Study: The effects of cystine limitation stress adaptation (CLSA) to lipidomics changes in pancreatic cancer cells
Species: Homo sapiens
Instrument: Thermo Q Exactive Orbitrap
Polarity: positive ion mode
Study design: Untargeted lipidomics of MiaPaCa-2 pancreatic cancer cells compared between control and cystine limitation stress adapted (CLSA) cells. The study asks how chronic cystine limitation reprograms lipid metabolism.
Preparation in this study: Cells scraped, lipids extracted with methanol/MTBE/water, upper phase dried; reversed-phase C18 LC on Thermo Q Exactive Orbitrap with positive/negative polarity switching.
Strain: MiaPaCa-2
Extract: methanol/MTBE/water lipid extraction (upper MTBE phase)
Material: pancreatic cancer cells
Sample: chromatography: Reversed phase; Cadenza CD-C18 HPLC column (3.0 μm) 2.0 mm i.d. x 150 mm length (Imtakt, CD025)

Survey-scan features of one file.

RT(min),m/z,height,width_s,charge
26.22,742.7060,4.9e5,12,-
26.27,763.7648,4.5e6,12,-
26.27,749.7491,3.0e6,12,-
26.27,922.7252,2.9e6,12,1
26.27,788.6519,1.5e6,15,1
26.27,369.3517,6.5e5,37,-
26.27,960.8591,4.2e5,41,-
26.27,328.2483,4.2e5,25,-
26.27,314.2326,3.8e5,24,-
26.31,700.6239,2.1e6,17,1
26.31,698.6416,1.8e6,12,-
26.31,388.2692,1.6e6,51,-
26.31,784.7176,1.1e6,14,1
26.31,870.7298,1.1e6,12,-
26.31,422.2750,9.3e5,97,-
26.31,896.8273,5.7e5,25,-
26.31,288.2535,4.4e5,69,-
26.31,946.8432,4.3e5,19,-
26.31,488.3220,4.1e5,39,-
26.31,552.3379,3.6e5,25,-
26.31,521.3517,3.6e5,31,-
26.36,638.6449,1.9e6,14,-
26.36,992.8845,9.6e5,27,-
26.36,188.1282,7.5e5,69,-
26.36,460.3270,5.7e5,25,-
26.36,494.3330,4.4e5,37,-
26.41,920.7907,4.1e6,12,-
26.41,948.8212,3.3e6,9,1
26.41,934.8057,3.1e6,14,1
26.41,844.7147,2.6e6,14,1
26.41,774.6731,8.1e5,12,-
26.45,846.6934,4.8e6,13,1
26.45,145.1780,1.3e6,96,-
26.45,882.7334,8.9e5,10,1
26.50,672.6264,4.7e6,12,1
26.50,1302.2880,4.3e6,9,-
26.50,708.6975,1.3e6,9,-
26.50,893.7542,9.9e5,13,-
26.50,948.8603,9.3e5,38,-
26.50,852.7643,4.6e5,26,-
26.54,221.1172,1.5e6,310,-
26.54,977.8925,8.2e5,15,-
26.54,904.7582,6.0e5,15,-
26.57,866.7802,5.5e6,13,1
26.57,950.8744,4.8e6,10,1
26.57,868.7577,4.6e6,10,1
26.57,882.7750,4.1e6,10,1
26.57,908.8285,2.4e6,10,1
26.57,922.8449,1.8e6,19,1
26.57,764.6764,1.5e6,11,1
26.57,936.8610,1.4e6,18,1
26.57,848.7701,1.1e6,21,-
26.57,170.1903,5.5e5,66,-
26.57,164.1435,5.5e5,71,-
26.61,170.1539,4.4e6,368,-
26.61,912.7412,3.4e6,13,1
26.61,212.2009,2.7e6,263,-
26.61,367.3358,2.5e6,13,1
26.61,790.6919,1.2e6,25,1
26.61,864.7643,1.0e6,15,-
26.61,942.7540,8.5e5,16,-
26.61,465.3772,6.5e5,49,-
26.61,832.7380,4.4e5,11,-
26.61,823.7582,4.0e5,16,-
26.61,380.2643,4.0e5,42,-
26.61,548.3432,3.8e5,28,-
26.61,370.2590,3.6e5,31,-
26.61,141.0910,3.3e5,61,-
26.67,924.8587,5.6e6,16,1
26.67,840.7649,4.5e6,12,1
26.67,886.7241,3.4e6,12,1
26.67,910.8430,2.3e6,13,1
26.67,680.6551,2.2e6,16,1
26.67,882.8120,2.2e6,19,1
26.67,896.8284,1.5e6,20,-
26.67,764.7483,1.0e6,13,1
26.67,881.7963,6.5e5,21,-
26.67,974.8754,6.2e5,19,1
26.67,949.8637,5.9e5,35,-
26.67,906.8119,4.7e5,68,-
26.67,504.4259,3.5e5,26,-
26.67,316.1757,3.4e5,21,-
26.72,806.7594,3.3e6,13,1
26.72,884.7456,2.3e6,10,1
26.72,679.6020,1.5e6,10,-
26.72,696.6864,1.4e6,10,-
26.72,492.3168,1.1e6,121,1
26.72,372.2382,6.1e5,17,-
26.72,185.2013,6.0e5,25,-
26.72,706.6704,5.3e5,13,-
26.72,408.2960,4.9e5,50,-
26.72,386.2902,4.3e5,25,-
26.72,230.2115,4.2e5,26,-
26.72,448.3270,3.9e5,21,-
26.72,358.2224,3.8e5,36,-
26.72,146.1540,3.6e5,36,-
26.72,155.1067,3.5e5,42,-
26.72,152.1070,3.3e5,19,-
26.78,198.1853,4.9e6,267,-
26.78,696.6504,4.9e6,17,1
26.78,652.6603,4.2e6,13,1
26.78,780.7447,2.0e6,10,-
26.78,464.3736,1.9e6,87,-
26.78,434.2750,1.6e6,71,-
26.78,392.2642,1.6e6,49,1
26.78,364.2330,1.4e6,33,-
26.78,450.3577,1.4e6,47,1
26.78,346.2587,1.4e6,33,-
26.78,748.6816,1.3e6,17,-
26.78,332.2432,1.1e6,31,-
26.78,180.1383,1.0e6,42,-
26.78,168.1747,9.2e5,54,-
26.78,156.1747,9.0e5,85,-
26.78,478.3893,8.4e5,74,-
26.78,893.7989,7.7e5,44,-
26.78,216.1959,7.4e5,33,-
26.78,195.1857,7.4e5,49,-
26.78,450.3063,6.5e5,30,-
26.78,522.3278,6.3e5,33,-
26.78,246.1700,6.1e5,20,-
26.78,386.2538,6.1e5,36,-
26.78,143.1543,6.1e5,17,-
26.78,890.7808,6.0e5,28,-
26.78,408.2229,5.9e5,25,-
26.78,154.1420,5.5e5,17,-
26.78,142.1591,5.5e5,17,-
26.78,154.1591,5.5e5,38,-
26.78,302.1963,5.2e5,25,-
26.78,226.2278,5.1e5,26,-
26.78,402.2488,5.1e5,25,-
26.78,379.2157,5.0e5,19,-
26.78,389.2730,4.9e5,26,-
26.78,436.3421,4.9e5,33,-
26.78,464.2860,4.4e5,25,-
26.78,212.2122,4.0e5,28,-
26.78,375.2127,3.9e5,33,-
26.78,157.0860,3.8e5,13,-
26.78,213.2043,3.6e5,36,-
26.84,866.7802,3.0e6,13,1
26.84,892.7376,2.2e6,16,1
26.84,964.8510,1.5e6,13,-
26.84,951.8781,1.3e6,16,-
26.84,950.8312,1.2e6,10,1
26.84,492.4049,1.0e6,68,-
26.84,976.8355,9.7e5,13,1
26.84,334.2223,8.2e5,33,-
26.84,184.2061,6.5e5,36,-
26.84,548.4680,6.2e5,25,-
26.84,196.2061,5.3e5,28,-
26.84,504.3170,4.7e5,28,-
26.84,786.6007,3.8e5,74,-
26.84,187.2187,3.8e5,23,-
26.89,918.7546,2.6e6,22,1
26.89,754.7305,2.3e6,12,-
26.89,1002.8492,1.2e6,15,1
26.89,936.8596,1.2e6,15,-
26.89,686.6435,9.9e5,16,-
26.89,646.6477,9.8e5,13,-
26.89,420.2958,9.4e5,47,-
26.89,920.8256,8.5e5,23,1
26.89,962.8747,5.7e5,26,1
26.89,935.8473,4.1e5,35,-
26.89,213.1122,3.5e5,18,-
26.89,356.2796,3.4e5,41,-
26.95,383.3307,4.5e6,15,1
26.95,1388.9596,3.9e6,12,1
26.95,894.8105,1.7e6,30,1
26.95,978.9043,1.2e6,32,1
26.95,1028.8642,8.8e5,12,-
26.95,422.3266,5.1e5,23,-
26.95,964.8902,4.6e5,15,-
26.95,520.4367,4.3e5,55,-
26.95,377.2718,3.6e5,49,-
27.00,226.2165,1.7e6,73,-
27.00,768.7228,1.4e6,12,-
27.00,934.8007,9.6e5,9,-
27.00,240.2322,9.3e5,112,-
27.00,356.2431,5.7e5,20,-
27.00,405.2680,5.3e5,56,-
27.00,950.7558,4.9e5,15,-
27.00,518.3329,4.9e5,36,-
27.00,534.3278,3.9e5,27,-
27.00,458.3114,3.8e5,31,-
27.03,967.8204,4.9e6,14,1
27.03,906.7763,1.4e6,10,-
27.03,171.1573,7.7e5,20,-
27.03,338.3417,6.7e5,28,-
27.03,192.1748,5.4e5,105,-
27.03,158.1540,5.4e5,47,-
27.03,227.2118,5.0e5,71,-
27.03,430.2800,4.3e5,23,-
27.03,314.2325,4.2e5,30,-
27.03,249.2537,4.0e5,62,-
27.08,868.7389,5.6e6,19,1
27.08,159.1937,1.1e6,80,-
27.08,898.7879,6.6e5,25,-
27.08,430.3167,4.3e5,58,-
27.12,842.7231,4.1e6,14,1
27.12,927.8205,1.5e6,14,-
27.12,936.8171,9.5e5,17,-
27.12,693.6181,8.9e5,14,-
27.12,235.1693,8.9e5,49,-
27.12,227.2482,7.7e5,19,-
27.17,816.7081,1.2e6,37,-
27.17,937.8213,9.7e5,17,-
27.23,970.7858,5.9e6,8,1
27.23,996.8020,3.0e6,9,1
27.23,924.8192,1.8e6,12,-
27.23,868.7955,1.3e6,17,-
27.23,196.1697,6.6e5,85,-
27.23,342.2275,6.2e5,22,-
27.28,1390.9753,5.8e6,8,1
27.28,836.7693,5.7e6,8,1
27.28,834.7546,5.0e6,11,1
27.28,848.7705,4.3e6,13,1
27.28,860.7700,3.9e6,13,1
27.28,822.7545,3.4e6,10,-
27.28,944.7697,2.9e6,11,-
27.28,904.8246,2.5e6,13,-
27.28,1054.8801,2.2e6,11,1
27.28,1028.8631,1.4e6,17,1
27.28,922.8437,6.9e5,10,-
27.28,1012.8333,6.7e5,19,-
27.31,808.7393,4.5e6,10,-
27.31,886.7867,2.5e6,32,-
27.31,810.7514,1.9e6,10,-
27.31,708.6866,1.9e6,11,-
27.31,251.1853,7.7e5,22,-
27.31,918.8110,7.1e5,16,-
27.36,750.6972,5.4e6,11,1
27.36,740.6761,4.4e6,11,-
27.36,962.8181,4.0e6,17,1
27.36,990.8478,3.6e6,26,1
27.36,824.7693,3.6e6,11,-
27.36,976.8327,3.6e6,16,1
27.36,882.7575,1.8e6,28,1
27.36,192.1383,1.1e6,180,-
27.36,856.7439,1.1e6,17,1
27.36,241.2274,5.3e5,36,-
27.40,1030.8793,4.6e6,14,1
27.40,936.8006,3.4e6,12,1
27.40,951.8182,2.0e6,21,-
27.40,988.8328,1.4e6,14,-
27.40,436.2910,9.0e5,21,-
27.40,202.1801,3.6e5,19,-
27.45,972.8008,5.7e6,18,1
27.45,1016.8619,1.4e6,17,1
27.45,169.0859,1.1e6,27,-
27.45,141.1386,1.0e6,71,-
27.45,318.2275,9.8e5,14,-
27.45,367.3360,9.5e5,16,-
27.45,404.3008,8.0e5,30,-
27.45,364.2564,6.8e5,21,-
27.45,464.2858,6.8e5,17,-
27.45,199.2169,3.8e5,22,-
27.51,184.1697,4.6e6,247,-
27.51,1057.8987,1.4e6,16,-
27.51,348.2378,1.3e6,17,-
27.51,277.1798,1.0e6,107,-
27.51,223.2169,9.0e5,16,-
27.51,241.2638,6.8e5,18,-
27.51,316.2119,6.3e5,22,-
27.54,864.8008,5.3e6,10,-
27.54,858.7547,5.1e6,13,1
27.54,698.6654,4.8e6,10,-
27.54,998.8162,2.8e6,16,1
27.54,383.3306,2.4e6,19,-
27.54,156.1383,1.8e6,241,-
27.54,901.8042,1.5e6,16,-
27.54,168.1383,8.8e5,18,-
27.59,964.8318,5.0e6,23,1
27.59,1032.8947,4.8e6,11,1
27.59,934.7835,4.6e6,7,1
27.59,993.8667,3.7e6,15,-
27.59,1018.8760,3.1e6,13,-
27.59,928.7758,2.2e6,9,-
27.59,369.3514,1.7e6,11,-
27.59,183.1857,1.2e6,70,-
27.63,912.8008,5.8e6,9,1
27.63,926.8171,4.7e6,11,1
27.63,908.7678,4.0e6,9,1
27.63,1392.9877,1.3e6,8,-
27.63,1058.9086,1.3e6,11,-
27.63,258.2065,3.5e5,16,-
27.69,712.6023,3.1e6,7,1
27.69,933.8578,2.2e6,9,-
27.69,955.7942,1.5e6,12,-
27.75,450.2699,5.7e5,18,-
27.78,974.8154,4.2e6,17,1
27.78,244.1906,1.5e6,27,-
27.80,1018.8789,2.7e6,9,-
27.80,936.8009,2.4e6,20,1
27.83,824.7703,5.9e6,6,-
27.83,155.1542,4.1e6,312,-
27.83,884.7695,3.5e6,24,1
27.83,418.2798,1.8e6,9,-
27.83,318.1911,6.6e5,13,-
27.83,390.2485,4.6e5,13,-
27.87,929.8353,5.3e6,13,-
27.87,978.8451,4.5e6,15,1
27.87,158.1903,4.2e6,21,-
27.87,758.6798,1.9e6,7,-
27.87,194.1539,1.7e6,11,-
27.95,1020.8945,4.6e6,11,1
27.95,248.1491,4.7e5,12,-
27.99,912.8007,5.7e6,16,1
27.99,958.8229,4.5e6,12,1
28.02,782.7227,4.1e6,12,1
28.02,932.8065,3.7e6,7,1
28.02,209.2012,2.5e6,155,-
28.07,227.2480,8.0e5,38,-
28.10,664.6024,5.8e6,7,-
28.20,322.1861,7.9e5,11,-
28.27,978.8469,5.7e6,13,1
28.27,968.8624,5.1e6,9,-
28.27,925.8042,4.6e6,9,-
28.27,758.6810,4.4e6,12,-
28.27,996.8933,4.2e6,13,1
28.31,934.8215,5.0e6,9,1
28.31,971.8824,4.7e6,13,-
28.31,832.7748,3.3e6,7,-
28.31,1037.9296,2.9e6,13,-
28.31,170.1538,2.7e6,14,-
28.31,807.7622,1.7e6,10,-
28.31,378.2121,1.5e6,14,-
28.31,1023.9131,8.4e5,10,-
28.35,943.8476,4.9e6,17,-
28.35,187.2249,4.8e6,14,-
28.35,940.8309,4.6e6,10,-
28.35,998.9090,4.0e6,12,1
28.39,1012.9239,5.6e6,11,1
28.50,1263.1706,5.7e6,8,1
28.50,1289.1861,4.8e6,8,1
28.50,981.8673,4.6e6,8,-
28.50,936.8369,2.4e6,25,-
28.53,980.8629,4.0e6,15,-
28.56,776.7267,3.3e6,14,-
28.56,859.7938,3.3e6,9,-
28.56,968.9013,2.3e6,14,-
28.61,370.3544,4.8e6,18,-
28.61,1038.9408,1.7e6,30,1
28.64,944.8999,4.3e6,12,1
28.64,942.8460,3.3e6,10,-
28.64,937.8421,1.7e6,20,-
28.69,998.9087,1.5e6,9,-
28.73,996.9308,5.3e6,7,-
28.73,1040.9572,4.8e6,11,1
28.73,1008.8932,3.6e6,9,1
28.73,848.8063,2.8e6,7,-
28.73,971.8758,2.6e6,11,-
28.73,680.6337,2.1e6,10,-
28.73,874.8213,1.5e6,17,-
28.73,195.1854,5.4e5,20,-
28.77,970.9161,3.6e6,10,1
28.77,849.8085,2.9e6,11,-
28.77,1066.9722,2.2e6,9,-
28.77,964.8687,1.6e6,17,1
28.77,186.2258,7.7e5,17,-
28.77,277.1794,6.5e5,21,-
28.81,945.8629,5.9e6,14,-
28.81,822.7911,5.1e6,9,1
28.88,970.8775,1.7e6,9,-
28.92,932.9004,4.2e6,12,1
28.92,904.8699,3.8e6,12,1
28.92,1377.3107,3.6e6,7,1
28.92,973.9356,1.4e6,17,-
28.97,1337.2776,2.7e6,10,-
29.00,940.8677,5.9e6,17,1
29.00,1307.2335,5.2e6,7,1
29.00,712.6942,3.2e6,12,-
29.00,966.8832,2.2e6,15,1
29.00,378.2123,1.6e6,44,-
29.04,1010.9083,5.5e6,15,1
29.04,876.8378,4.4e6,10,1
29.04,1068.9883,3.4e6,22,1
29.04,998.9483,2.5e6,12,1
29.04,972.9318,1.9e6,19,-
29.04,1026.9402,1.7e6,21,-
29.04,1024.9617,1.6e6,10,1
29.04,1095.0032,1.2e6,20,1
29.04,383.3669,9.4e5,10,-
29.04,741.7280,8.7e5,20,-
29.04,306.1908,8.6e5,7,-
29.09,767.7468,2.3e6,10,-
29.09,760.6954,1.8e6,7,-
29.09,1335.2621,1.6e6,20,-
29.09,537.5239,1.5e6,10,-
29.09,957.9020,9.1e5,10,-
29.09,318.1911,8.9e5,31,-
29.09,216.1958,8.4e5,31,-
29.09,364.2329,7.7e5,37,-
29.09,1333.2448,7.1e5,12,-
29.12,1062.9396,1.4e6,10,1
29.16,998.9067,3.3e6,10,1
29.16,1036.9245,3.2e6,15,1
29.16,362.2535,1.4e6,10,-
29.16,217.1070,9.3e5,19,-
29.20,1000.9635,3.5e6,10,1
29.20,932.9012,2.6e6,7,-
29.20,378.2486,9.1e5,20,-
